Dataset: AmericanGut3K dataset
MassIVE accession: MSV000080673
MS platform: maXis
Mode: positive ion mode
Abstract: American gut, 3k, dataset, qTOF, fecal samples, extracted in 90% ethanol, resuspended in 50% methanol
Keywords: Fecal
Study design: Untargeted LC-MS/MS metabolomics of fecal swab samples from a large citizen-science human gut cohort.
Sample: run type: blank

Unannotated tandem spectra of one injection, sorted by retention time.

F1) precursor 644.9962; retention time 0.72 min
| m/z | rel. int. |
|---|---|
| 172.878 | 83 |
| 301.212 | 64 |
| 322.860 | 58 |
| 360.868 | 67 |
| 432.844 | 75 |
| 470.879 | 61 |
| 539.896 | 94 |
| 553.945 | 72 |
| 554.972 | 100 |
| 600.830 | 58 |

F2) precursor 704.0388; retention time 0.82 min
| m/z | rel. int. |
|---|---|
| 80.943 | 5 |
| 236.971 | 7 |
| 338.879 | 7 |
| 352.930 | 4 |
| 446.902 | 6 |
| 482.340 | 5 |
| 500.809 | 7 |
| 530.028 | 8 |
| 534.907 | 8 |
| 550.872 | 7 |
| 571.772 | 5 |
| 599.267 | 8 |
| 600.752 | 6 |
| 602.017 | 6 |
| 622.035 | 5 |
| 635.968 | 8 |
| 643.931 | 22 |
| 644.010 | 100 |
| 644.970 | 4 |
| 645.229 | 5 |
| 646.614 | 6 |
| 648.694 | 5 |
| 681.979 | 5 |

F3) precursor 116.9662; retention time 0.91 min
| m/z | rel. int. |
|---|---|
| 76.932 | 40 |
| 116.964 | 100 |

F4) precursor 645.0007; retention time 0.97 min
| m/z | rel. int. |
|---|---|
| 284.915 | 55 |
| 288.056 | 76 |
| 306.908 | 63 |
| 316.995 | 42 |
| 440.857 | 58 |
| 440.904 | 45 |
| 453.111 | 100 |
| 472.851 | 47 |
| 514.802 | 79 |
| 533.093 | 45 |
| 541.016 | 53 |
| 551.752 | 74 |
| 562.802 | 58 |
| 605.107 | 50 |
| 613.093 | 87 |
| 616.153 | 61 |
| 622.097 | 58 |

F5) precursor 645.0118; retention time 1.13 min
| m/z | rel. int. |
|---|---|
| 264.913 | 28 |
| 335.267 | 52 |
| 356.940 | 30 |
| 358.839 | 48 |
| 378.916 | 28 |
| 399.885 | 56 |
| 411.902 | 48 |
| 426.812 | 34 |
| 457.143 | 28 |
| 475.721 | 38 |
| 499.734 | 31 |
| 523.175 | 34 |
| 551.792 | 67 |
| 554.845 | 49 |
| 606.481 | 41 |
| 606.833 | 44 |
| 628.771 | 39 |
| 645.006 | 100 |

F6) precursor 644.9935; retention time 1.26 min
| m/z | rel. int. |
|---|---|
| 143.035 | 49 |
| 339.186 | 41 |
| 355.216 | 59 |
| 484.818 | 51 |
| 491.170 | 49 |
| 506.987 | 51 |
| 511.936 | 63 |
| 528.619 | 61 |
| 597.298 | 100 |
| 606.026 | 51 |

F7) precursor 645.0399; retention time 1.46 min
| m/z | rel. int. |
|---|---|
| 83.013 | 63 |
| 169.011 | 73 |
| 180.021 | 56 |
| 250.936 | 49 |
| 326.952 | 51 |
| 380.938 | 66 |
| 392.870 | 49 |
| 394.858 | 88 |
| 436.747 | 44 |
| 438.830 | 41 |
| 442.970 | 66 |
| 499.145 | 66 |
| 510.964 | 66 |
| 540.917 | 68 |
| 544.611 | 39 |
| 562.989 | 51 |
| 569.920 | 46 |
| 572.236 | 100 |
| 573.303 | 46 |

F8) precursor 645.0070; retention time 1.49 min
| m/z | rel. int. |
|---|---|
| 82.942 | 94 |
| 100.996 | 68 |
| 290.978 | 47 |
| 344.135 | 62 |
| 346.980 | 65 |
| 349.234 | 59 |
| 375.038 | 62 |
| 406.855 | 50 |
| 447.855 | 88 |
| 456.830 | 47 |
| 529.036 | 56 |
| 534.734 | 74 |
| 564.751 | 65 |
| 607.811 | 79 |
| 615.125 | 56 |
| 618.827 | 56 |
| 643.316 | 100 |

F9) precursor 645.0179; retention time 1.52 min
| m/z | rel. int. |
|---|---|
| 80.946 | 25 |
| 385.798 | 33 |
| 404.927 | 47 |
| 413.264 | 25 |
| 450.933 | 22 |
| 535.852 | 22 |
| 539.925 | 31 |
| 542.512 | 28 |
| 546.710 | 22 |
| 551.973 | 26 |
| 552.820 | 26 |
| 553.421 | 20 |
| 560.850 | 23 |
| 572.660 | 25 |
| 594.798 | 38 |
| 604.890 | 23 |
| 645.012 | 100 |

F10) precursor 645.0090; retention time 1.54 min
| m/z | rel. int. |
|---|---|
| 82.943 | 43 |
| 230.956 | 32 |
| 235.054 | 43 |
| 349.029 | 33 |
| 352.988 | 32 |
| 376.390 | 36 |
| 380.923 | 38 |
| 384.904 | 36 |
| 395.967 | 29 |
| 396.878 | 42 |
| 438.891 | 46 |
| 453.022 | 23 |
| 473.868 | 45 |
| 512.805 | 30 |
| 564.899 | 36 |
| 573.397 | 38 |
| 645.015 | 100 |

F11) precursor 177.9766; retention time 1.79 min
| m/z | rel. int. |
|---|---|
| 84.960 | 14 |
| 91.057 | 34 |
| 97.987 | 19 |
| 114.966 | 14 |
| 117.070 | 18 |
| 119.047 | 100 |
| 150.015 | 14 |
| 155.985 | 16 |
| 158.972 | 22 |
| 160.966 | 18 |

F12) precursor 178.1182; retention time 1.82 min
| m/z | rel. int. |
|---|---|
| 91.050 | 36 |
| 119.049 | 100 |
| 130.999 | 28 |
| 131.996 | 20 |
| 132.960 | 24 |
| 140.961 | 30 |

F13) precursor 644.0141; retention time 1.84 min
| m/z | rel. int. |
|---|---|
| 301.000 | 9 |
| 306.917 | 11 |
| 334.806 | 5 |
| 335.031 | 6 |
| 380.861 | 7 |
| 390.308 | 8 |
| 472.277 | 5 |
| 508.242 | 10 |
| 548.178 | 8 |
| 549.551 | 8 |
| 602.248 | 8 |
| 613.472 | 7 |
| 641.017 | 6 |
| 641.212 | 10 |
| 644.010 | 100 |

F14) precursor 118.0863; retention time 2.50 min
| m/z | rel. int. |
|---|---|
| 117.069 | 18 |
| 118.086 | 100 |

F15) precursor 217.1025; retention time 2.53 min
| m/z | rel. int. |
|---|---|
| 140.066 | 6 |
| 141.000 | 7 |
| 150.991 | 13 |
| 155.054 | 9 |
| 174.947 | 6 |
| 182.105 | 11 |
| 183.943 | 4 |
| 193.042 | 11 |
| 198.041 | 9 |
| 201.150 | 9 |
| 214.933 | 6 |
| 215.019 | 9 |
| 215.194 | 5 |
| 217.103 | 100 |

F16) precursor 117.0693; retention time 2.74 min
| m/z | rel. int. |
|---|---|
| 79.002 | 30 |
| 115.056 | 48 |
| 117.066 | 100 |

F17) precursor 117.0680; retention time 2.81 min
| m/z | rel. int. |
|---|---|
| 117.069 | 100 |

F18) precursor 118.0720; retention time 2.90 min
| m/z | rel. int. |
|---|---|
| 103.955 | 79 |
| 113.966 | 42 |
| 115.051 | 100 |

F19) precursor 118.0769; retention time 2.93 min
| m/z | rel. int. |
|---|---|
| 91.045 | 44 |
| 115.055 | 100 |
| 115.118 | 41 |
| 116.055 | 29 |

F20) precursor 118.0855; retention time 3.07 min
| m/z | rel. int. |
|---|---|
| 113.038 | 7 |
| 118.086 | 100 |

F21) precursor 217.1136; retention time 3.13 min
| m/z | rel. int. |
|---|---|
| 100.992 | 87 |
| 113.036 | 89 |
| 138.988 | 47 |
| 155.052 | 62 |
| 187.072 | 100 |

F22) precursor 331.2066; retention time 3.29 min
| m/z | rel. int. |
|---|---|
| 135.006 | 6 |
| 284.936 | 7 |
| 293.050 | 8 |
| 294.166 | 6 |
| 297.197 | 7 |
| 306.847 | 5 |
| 306.884 | 6 |
| 329.191 | 6 |
| 331.207 | 100 |

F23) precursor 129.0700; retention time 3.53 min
| m/z | rel. int. |
|---|---|
| 96.998 | 5 |
| 116.974 | 5 |
| 129.069 | 100 |

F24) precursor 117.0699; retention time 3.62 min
| m/z | rel. int. |
|---|---|
| 115.053 | 8 |
| 117.070 | 100 |

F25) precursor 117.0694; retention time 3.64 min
| m/z | rel. int. |
|---|---|
| 97.009 | 4 |
| 103.956 | 5 |
| 115.054 | 10 |
| 117.068 | 100 |

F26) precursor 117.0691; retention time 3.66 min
| m/z | rel. int. |
|---|---|
| 115.053 | 9 |
| 117.069 | 100 |

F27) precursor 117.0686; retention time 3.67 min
| m/z | rel. int. |
|---|---|
| 91.055 | 10 |
| 98.061 | 5 |
| 115.052 | 13 |
| 117.067 | 100 |

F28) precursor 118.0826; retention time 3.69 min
| m/z | rel. int. |
|---|---|
| 91.052 | 5 |
| 115.054 | 12 |
| 118.086 | 100 |

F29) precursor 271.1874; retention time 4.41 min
| m/z | rel. int. |
|---|---|
| 113.060 | 6 |
| 134.984 | 7 |
| 165.069 | 17 |
| 176.155 | 11 |
| 189.004 | 9 |
| 204.061 | 5 |
| 205.914 | 9 |
| 206.064 | 8 |
| 225.051 | 7 |
| 237.026 | 11 |
| 248.966 | 9 |
| 256.059 | 16 |
| 259.148 | 10 |
| 271.184 | 100 |

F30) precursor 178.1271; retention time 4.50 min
| m/z | rel. int. |
|---|---|
| 91.056 | 81 |
| 108.084 | 44 |
| 119.048 | 100 |
| 149.005 | 52 |
| 159.947 | 42 |
